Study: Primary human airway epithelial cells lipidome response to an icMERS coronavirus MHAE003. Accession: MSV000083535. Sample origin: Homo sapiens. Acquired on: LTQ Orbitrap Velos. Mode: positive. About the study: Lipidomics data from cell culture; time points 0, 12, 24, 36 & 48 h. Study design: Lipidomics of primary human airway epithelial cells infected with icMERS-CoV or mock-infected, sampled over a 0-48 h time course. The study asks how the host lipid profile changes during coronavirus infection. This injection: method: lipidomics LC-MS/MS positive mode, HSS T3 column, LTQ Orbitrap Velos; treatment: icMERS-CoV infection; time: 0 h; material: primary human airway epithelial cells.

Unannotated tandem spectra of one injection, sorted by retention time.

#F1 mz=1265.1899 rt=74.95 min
m/e	INTENSITY %
291.1697	6
347.4318	7
425.4567	8
459.7993	5
477.5025	7
484.6829	5
544.9387	6
552.6301	7
602.8136	13
666.6569	5
749.8713	5
751.5680	6
833.1567	5
855.0385	6
895.1735	5
920.1505	7
1044.3672	6
1091.2152	5
1121.6448	6
1124.5065	5
1138.2435	6
1152.5143	5
1166.5911	5
1205.4650	6
1246.8295	17
1247.6299	40
1248.3458	100
1249.3350	8

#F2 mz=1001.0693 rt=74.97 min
m/e	INTENSITY %
121.8738	39
142.9659	33
182.0617	36
184.0708	49
258.0583	37
261.9270	33
330.7923	36
444.4928	36
531.2222	39
538.5919	100
569.8776	42
761.3264	35
933.5005	36

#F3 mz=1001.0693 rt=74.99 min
m/e	INTENSITY %
538.7639	13
604.7463	2
660.8301	2
676.8668	4
687.5967	3
893.9904	2
896.5718	4
901.0350	3
906.2802	2
908.2526	8
925.1570	4
927.2081	10
941.0160	7
941.9429	6
942.9867	4
948.3322	9
956.1959	2
957.1943	2
965.3583	12
966.1760	100
967.3325	3
968.9302	3
970.8337	3
982.6481	9
983.3118	60
984.2527	36
985.1034	3
992.9325	3

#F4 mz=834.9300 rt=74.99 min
m/e	INTENSITY %
268.2993	1
269.3029	1
272.2947	5
273.2977	4
282.3151	1
283.3192	1
296.3308	2
297.3344	2
300.3258	12
301.3292	10
302.3319	2
324.3616	1
325.3656	1
328.3568	4
329.3605	4
330.3641	1
352.3943	1
353.3976	1
356.3885	4
357.3918	5
358.3945	1
815.9103	1
816.9170	4
834.9279	100

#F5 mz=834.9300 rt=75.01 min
m/e	INTENSITY %
272.3238	13
296.3504	5
300.3651	44
301.3737	30
302.3108	5
358.4335	7
747.7426	5
816.1406	48
817.2047	100

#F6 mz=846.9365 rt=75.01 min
m/e	INTENSITY %
109.1012	1
184.0733	6
282.3159	2
286.3097	1
296.3311	5
300.3261	3
328.3595	1
338.3782	1
352.3945	3
356.3885	4
520.5801	1
534.5974	16
538.5917	2
562.6303	2
576.6435	2
590.6598	28
594.6541	2
618.6914	1
828.9250	14
846.9370	100

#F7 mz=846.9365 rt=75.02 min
m/e	INTENSITY %
356.4356	17
534.7827	15
562.7148	5
575.5903	5
590.8153	31
591.7753	15
608.7517	7
661.7362	20
829.1118	100
830.0793	81

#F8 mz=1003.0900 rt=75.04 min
m/e	INTENSITY %
338.3841	3
541.0408	4
635.5934	4
648.7751	4
704.0752	5
765.8606	3
788.1595	3
795.0707	4
857.1069	5
890.9417	6
915.1588	6
940.3412	7
942.9076	17
944.0894	8
945.1656	7
947.2747	7
948.2837	5
949.5081	5
950.2909	14
956.3583	11
957.4604	3
966.3182	4
968.1893	100
969.3687	7
971.2256	4
973.0797	7
985.3208	77
986.2806	84

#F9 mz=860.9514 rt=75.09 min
m/e	INTENSITY %
97.1011	2
110.0789	1
126.0688	1
146.8483	1
166.8306	1
184.0731	11
205.0766	1
282.3149	6
296.3289	2
298.7859	1
300.3256	42
310.3359	2
328.3568	3
338.3784	6
356.3881	32
568.0710	2
842.9208	4
860.9486	100

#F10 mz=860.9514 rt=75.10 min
m/e	INTENSITY %
184.0430	1
300.3186	20
301.1381	2
302.3655	1
356.4328	26
592.7139	2
604.6984	1
607.3910	1
608.7963	2
620.5851	2
635.6005	2
675.7091	2
736.8506	1
773.6473	4
801.0269	5
801.9316	4
802.9067	3
805.1956	2
818.8363	1
825.0452	3
826.0709	2
842.1862	7
843.0782	35
844.0524	100
844.9606	3

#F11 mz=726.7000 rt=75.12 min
m/e	INTENSITY %
337.3821	6
363.4101	19
364.3341	49
370.4434	13
388.3973	6
390.3680	31
580.7083	3
581.8408	7
594.9049	7
595.8731	12
597.6820	3
608.8508	29
609.8418	100
628.7649	6
642.8452	4
649.6234	3
650.7681	7
666.6803	9
667.6498	11
668.6451	12
681.1721	3
682.7662	3
683.8762	5
691.0040	4
691.7227	4
707.9667	11
708.8110	49
709.6978	18

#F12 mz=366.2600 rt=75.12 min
m/e	INTENSITY %
95.0851	84
97.1014	72
109.1043	77
156.1071	62
272.0799	62
348.2189	87
348.2865	100

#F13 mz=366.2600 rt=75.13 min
m/e	INTENSITY %
142.1678	4
145.1868	3
165.2076	4
178.1515	3
221.2511	4
225.1754	3
237.2290	4
249.2163	3
254.2184	5
264.1598	3
267.1201	3
279.0317	6
282.3465	5
294.3443	15
296.3523	3
306.2090	24
307.2392	5
308.3493	15
309.1781	10
320.3911	4
321.3385	8
324.3347	11
330.3496	13
331.2700	12
338.3880	3
348.2777	100
349.3616	46
350.3541	8

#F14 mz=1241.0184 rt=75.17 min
m/e	INTENSITY %
584.2234	3
587.8619	4
638.7440	6
652.8306	7
653.6263	3
680.7684	11
894.3616	3
899.1837	2
969.4661	4
987.0249	5
1039.2872	5
1090.3545	3
1093.0990	3
1095.3911	3
1127.5067	4
1147.3669	3
1181.6204	5
1184.6482	3
1194.7380	2
1195.7008	4
1196.5085	3
1200.7782	4
1205.7771	3
1211.3870	6
1223.1523	100
1224.1770	22
1224.9600	3
1232.9266	6

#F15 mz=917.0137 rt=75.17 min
m/e	INTENSITY %
94.9351	2
95.0856	3
97.1010	2
109.1009	3
111.1165	3
122.9708	2
123.1170	3
140.1432	2
294.0637	2
300.3250	4
450.7418	2
471.6807	2
480.7019	2
493.2296	2
722.5330	2
898.9890	4
917.0106	100

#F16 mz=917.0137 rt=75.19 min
m/e	INTENSITY %
195.2013	2
225.2500	2
300.3283	3
342.4144	3
356.3981	2
370.4302	2
548.8107	2
576.7598	7
577.8416	4
594.7948	4
603.3832	3
604.9547	4
605.8473	2
622.9590	3
632.8409	3
633.8803	3
636.7126	2
647.1769	3
647.9908	2
856.6589	2
858.9774	2
871.3199	2
881.1075	5
881.9757	8
885.2311	3
898.5295	8
899.2510	51
900.1469	100

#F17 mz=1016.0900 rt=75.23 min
m/e	INTENSITY %
300.2162	5
574.8013	6
667.8019	8
676.7417	6
779.1117	5
787.6710	9
853.7206	7
863.2939	6
903.0880	6
926.1077	5
928.1643	9
944.1741	9
954.1210	6
955.1434	6
956.3706	21
958.1877	6
959.1016	7
960.2188	16
963.3085	9
964.3059	5
970.2592	8
980.4462	13
981.2468	50
984.3583	7
987.2971	5
998.2430	100
999.3086	92
1000.3157	5

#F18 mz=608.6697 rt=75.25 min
m/e	INTENSITY %
590.8545	100
591.8383	41

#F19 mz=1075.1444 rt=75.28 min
m/e	INTENSITY %
409.9733	5
606.8040	8
790.3656	5
829.3188	6
950.2926	6
957.1907	12
970.4446	5
984.2067	11
987.3239	11
992.5698	8
998.0443	51
1009.9937	13
1012.2681	15
1015.4272	13
1017.3826	11
1019.3934	5
1020.3422	6
1022.4442	20
1026.2728	7
1028.0013	100
1030.5425	7
1039.8710	28
1040.6427	9
1042.8961	8
1045.3967	8
1056.6805	25
1057.4646	64
1058.4376	15

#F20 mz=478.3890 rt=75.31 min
m/e	INTENSITY %
151.1956	6
240.2475	4
259.2435	4
296.2975	4
337.4126	11
365.4075	5
366.4510	4
391.3866	5
393.3708	6
402.4308	7
415.2952	7
416.4095	4
418.3543	15
419.2227	4
420.3506	24
432.6940	6
433.4048	20
434.4632	10
435.4565	5
436.5337	6
437.4799	4
441.5377	5
442.4169	7
443.3577	20
460.4556	100
461.4102	61
462.5297	4
470.1059	9

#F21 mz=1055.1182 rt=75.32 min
m/e	INTENSITY %
97.1001	73
121.9363	69
125.8701	100
169.0250	63
175.0004	79
229.8434	68
337.8478	79
338.9161	76
351.0042	72
405.8607	65
424.1526	85
439.4639	69
459.9306	66
575.7274	60
824.2026	76

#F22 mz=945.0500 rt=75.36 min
m/e	INTENSITY %
272.3092	2
295.2943	2
421.4512	2
647.8362	2
660.7201	2
757.6417	2
768.1263	2
774.9161	2
782.8396	2
824.0522	2
840.7900	2
858.0092	3
859.8779	2
869.9719	3
884.9167	7
886.1119	7
887.0013	3
888.0350	2
889.9648	2
899.3970	2
902.1121	3
903.1176	3
909.3113	6
910.1613	7
926.4688	13
927.2476	66
928.1515	100
929.1219	4

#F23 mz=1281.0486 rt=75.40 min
m/e	INTENSITY %
524.2046	8
694.0090	9
694.9803	30
695.8135	33
720.7572	7
777.3682	13
844.7131	11
913.8313	9
968.0825	7
1028.0773	12
1029.0571	25
1029.9642	72
1070.0685	19
1072.0300	9
1097.0809	9
1128.2310	11
1178.6721	7
1184.0176	9
1219.6832	8
1222.3390	13
1224.4575	10
1225.8185	9
1235.1628	9
1246.2798	8
1252.3634	21
1263.6263	39
1264.6046	100
1265.4854	23

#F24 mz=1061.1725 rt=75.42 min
m/e	INTENSITY %
98.9462	5
103.1161	5
125.0005	7
135.1247	6
184.0731	100
223.9160	6
253.7936	5
258.7620	6
288.1255	7
329.1891	7
339.0825	6
360.4220	6
399.8245	5
439.0002	6
616.4932	7
693.4077	6
807.5705	7
884.8297	6
888.2952	6
914.7360	6
1005.9122	8

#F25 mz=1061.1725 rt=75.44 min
m/e	INTENSITY %
689.8945	1
705.6277	1
706.8042	1
856.8020	1
930.2844	2
975.4302	1
976.0547	2
1001.2189	1
1003.3435	1
1006.0920	2
1008.2968	1
1012.3302	3
1017.3593	1
1025.3441	9
1026.3282	6
1027.2795	1
1043.2457	100
1044.2236	8
1045.1185	1
1046.3801	1

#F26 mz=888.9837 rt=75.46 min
m/e	INTENSITY %
356.3929	8
357.2551	5
550.8688	5
564.8474	4
576.7919	6
589.7159	9
590.7104	6
604.5895	4
606.7221	5
609.0220	5
765.8507	5
801.6869	11
802.7166	8
812.3365	5
813.0112	5
816.0874	4
828.7793	17
829.9325	14
830.9849	11
844.9377	7
853.0691	6
854.0547	4
858.4442	6
859.0631	4
870.1913	11
871.2063	100
872.1085	85
873.1140	4

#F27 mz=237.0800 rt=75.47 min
m/e	INTENSITY %
116.9680	36
134.9785	4
152.9891	1
195.0361	100
237.0830	11

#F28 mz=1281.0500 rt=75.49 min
m/e	INTENSITY %
694.7655	100
816.8567	9
839.7812	9
981.4042	9
1025.9139	20
1027.9779	28
1028.9629	56
1029.8861	16
1058.6188	13
1063.4058	10
1068.5583	16
1069.2559	22
1077.6204	12
1109.3390	15
1135.4443	19
1149.4554	10
1164.8402	10
1197.7112	10
1203.4744	9
1221.4630	44
1223.1708	16
1238.8959	10
1245.4816	15
1252.3468	14
1254.3707	11
1262.6014	42
1263.7120	81
1272.4819	20

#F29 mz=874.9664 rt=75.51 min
m/e	INTENSITY %
562.8080	12
575.6942	21
577.7728	5
590.7945	9
591.8977	5
601.7796	6
603.7380	10
604.9554	5
618.9462	13
689.8544	20
816.7800	10
857.0785	75
858.1000	100
866.0481	5

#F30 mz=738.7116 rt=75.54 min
m/e	INTENSITY %
449.6591	3
482.4724	9
496.7023	4
521.7220	4
579.7669	5
597.4807	4
606.7517	4
607.9150	17
635.8799	4
641.8655	4
644.6855	5
663.5438	4
666.7349	4
678.6404	16
679.6923	14
680.7289	9
681.7552	4
692.7723	6
694.6874	6
695.6377	11
696.5571	7
702.7262	10
703.6313	11
712.3894	4
720.7723	100
721.6367	32
722.7935	4
729.6313	3

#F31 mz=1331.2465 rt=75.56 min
m/e	INTENSITY %
373.4200	6
425.4475	5
461.0282	6
483.7966	5
491.6015	5
531.8428	5
585.7222	5
667.8073	8
687.8955	7
702.9513	5
726.8821	6
729.0209	6
762.9724	5
928.1108	6
955.1118	7
975.0844	5
1009.2334	8
1040.8776	5
1041.5013	9
1123.3883	9
1159.4540	5
1173.4343	7
1177.1788	8
1190.4254	5
1301.9530	6
1313.7694	14
1314.9976	47
1315.6536	100

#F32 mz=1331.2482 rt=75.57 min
m/e	INTENSITY %
297.2230	3
381.4514	7
393.4043	4
395.4430	4
435.8282	5
518.5905	4
545.6400	6
665.8933	7
667.0063	4
667.9661	7
735.8693	10
806.0201	4
818.1091	6
842.1926	4
871.9098	3
900.1870	3
944.0758	6
954.0743	7
1008.1719	5
1076.3044	6
1158.3198	5
1190.3958	5
1268.6479	4
1271.6079	4
1272.7408	4
1295.5947	3
1313.6462	31
1314.4332	100

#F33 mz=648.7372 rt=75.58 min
m/e	INTENSITY %
647.7265	14
648.3566	1
648.4043	1
648.4573	1
648.5042	1
648.5488	1
648.7372	100
648.9091	1
648.9521	1
649.0034	1

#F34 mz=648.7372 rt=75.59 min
m/e	INTENSITY %
648.3436	28
648.9880	100

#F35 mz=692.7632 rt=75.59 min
m/e	INTENSITY %
282.3156	1
286.3108	1
300.3255	1
310.3465	1
328.3573	13
338.3775	2
352.3934	23
356.3884	5
366.4098	1
370.4043	1
380.4247	21
384.4197	2
538.5941	1
674.7540	16
675.7612	1
692.7644	100

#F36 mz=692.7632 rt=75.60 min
m/e	INTENSITY %
328.3853	100
329.0366	5
356.4336	15
381.4515	3
454.5514	6
538.6943	13
674.8976	73
675.8774	43

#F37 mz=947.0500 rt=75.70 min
m/e	INTENSITY %
371.4562	2
372.3543	1
464.2827	1
468.6708	1
590.8896	2
591.7605	2
606.8949	2
624.7645	2
651.2393	2
652.7858	2
674.8636	1
690.6069	2
826.1212	1
828.9763	2
858.0425	2
870.9656	2
884.4376	2
887.1534	5
888.0543	3
888.8982	3
903.5193	4
912.2054	5
917.2661	2
927.6107	5
928.9500	38
930.1011	100
931.1145	2
938.0271	2

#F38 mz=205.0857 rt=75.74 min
m/e	INTENSITY %
71.0460	2
109.1456	5
113.0093	8
123.0819	4
131.0892	9
145.0902	8
148.1460	34
148.9926	100
161.0828	5
163.0275	48
164.0868	3
177.0598	11
188.1292	44

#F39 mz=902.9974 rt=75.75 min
m/e	INTENSITY %
590.7956	33
591.7765	12
603.7128	19
646.8818	15
647.9336	7
885.1893	77
886.1746	100

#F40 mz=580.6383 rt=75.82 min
m/e	INTENSITY %
296.3466	17
324.3959	21
325.3762	4
562.7372	100
563.7571	59

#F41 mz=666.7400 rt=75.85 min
m/e	INTENSITY %
338.3782	3
339.3820	4
352.3938	59
353.3972	80
354.4002	12
356.3887	7
357.3919	10
358.3945	1
647.7264	42
648.7299	17
666.7405	100

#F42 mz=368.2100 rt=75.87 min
m/e	INTENSITY %
123.1551	1
132.1495	100
237.1845	2
308.3542	3
309.3684	1
310.3227	2
311.3331	1
322.4019	1
324.2252	1
326.4006	2
332.4063	2
340.3743	1
349.4056	3
350.3989	15
351.4141	5

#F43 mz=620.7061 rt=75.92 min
m/e	INTENSITY %
602.7847	100

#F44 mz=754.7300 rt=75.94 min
m/e	INTENSITY %
363.4046	6
364.2955	90
365.4093	13
390.3138	39
391.3915	39
392.3864	42
442.8459	9
481.5880	10
498.4304	6
509.5587	14
537.6497	6
549.4565	8
571.6385	10
608.8788	9
609.8854	46
613.6544	6
622.8749	17
623.8164	86
637.0198	12
637.8408	100
669.4674	5
678.5961	4
694.6816	7
695.6622	54
696.6249	23
736.0691	5
736.8043	69
737.7145	22

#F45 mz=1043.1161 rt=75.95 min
m/e	INTENSITY %
145.1902	78
179.1194	74
201.9923	79
211.7754	92
254.1446	80
283.8477	93
421.3624	90
481.9743	84
606.5831	83
608.4933	77
791.8972	83
827.6873	79
953.2816	91
1011.9984	94
1031.5325	85
1034.8325	99
1035.3073	100

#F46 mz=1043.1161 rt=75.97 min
m/e	INTENSITY %
538.8873	5
587.8616	5
622.7643	4
705.0336	3
765.1198	3
775.0223	3
789.6021	6
823.4081	3
837.9067	3
843.9415	4
851.7235	3
946.8439	3
955.1029	3
969.3424	9
983.2599	6
984.0826	8
985.3297	5
986.5074	3
987.4274	4
990.3882	25
997.3053	8
1008.2529	100
1009.2048	8
1011.3827	4
1024.6902	11
1025.3004	57
1026.3503	67
1028.0111	5

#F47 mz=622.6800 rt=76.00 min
m/e	INTENSITY %
562.5897	4
604.8176	100
605.7508	7

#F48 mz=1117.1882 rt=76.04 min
m/e	INTENSITY %
417.5031	36
534.5316	20
587.6122	22
763.6307	17
782.7424	46
783.6682	45
790.4543	50
863.6412	60
864.7515	100
874.1381	32
887.9651	38
951.4080	19
997.4498	30
1035.5247	24
1037.4740	18
1038.0891	18
1055.2808	22
1057.1193	32
1059.6458	23
1064.1202	18
1071.4539	17
1072.9479	19
1076.1356	20
1085.3022	21
1086.3298	20
1093.3336	23
1099.2870	85
1100.3728	37

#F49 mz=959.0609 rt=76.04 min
m/e	INTENSITY %
95.0850	4
97.1012	4
109.1015	4
111.1171	4
123.1170	5
131.1439	3
140.1423	5
176.0833	3
176.1134	3
224.1968	3
300.3245	5
447.7298	3
559.3677	4
650.7075	4
670.3215	4
833.7648	3
921.8514	4
959.0553	100

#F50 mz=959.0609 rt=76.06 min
m/e	INTENSITY %
211.1654	2
251.1742	3
646.8831	2
650.9340	3
651.9073	2
658.6962	3
659.7856	4
674.8480	2
703.9788	2
826.9382	3
845.1003	2
873.6426	2
874.8423	2
882.8364	3
885.5948	2
896.3979	2
898.6012	4
899.5076	10
900.5939	11
901.2026	4
913.1689	3
917.1956	2
924.2180	10
930.2449	2
940.9836	57
942.1381	100
943.0083	5
950.5730	3

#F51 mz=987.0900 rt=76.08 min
m/e	INTENSITY %
253.2815	3
604.0571	2
644.8434	2
665.5670	1
832.1384	2
843.8174	3
866.3848	2
890.1429	1
901.5009	3
902.3914	2
911.6683	2
913.4548	1
924.3660	1
926.2346	3
927.2585	5
928.3909	5
929.2013	5
939.5765	2
941.7578	2
942.8828	2
944.0245	3
945.1920	3
952.1849	9
957.3584	3
968.3336	11
969.3682	50
970.2384	100
970.9910	3
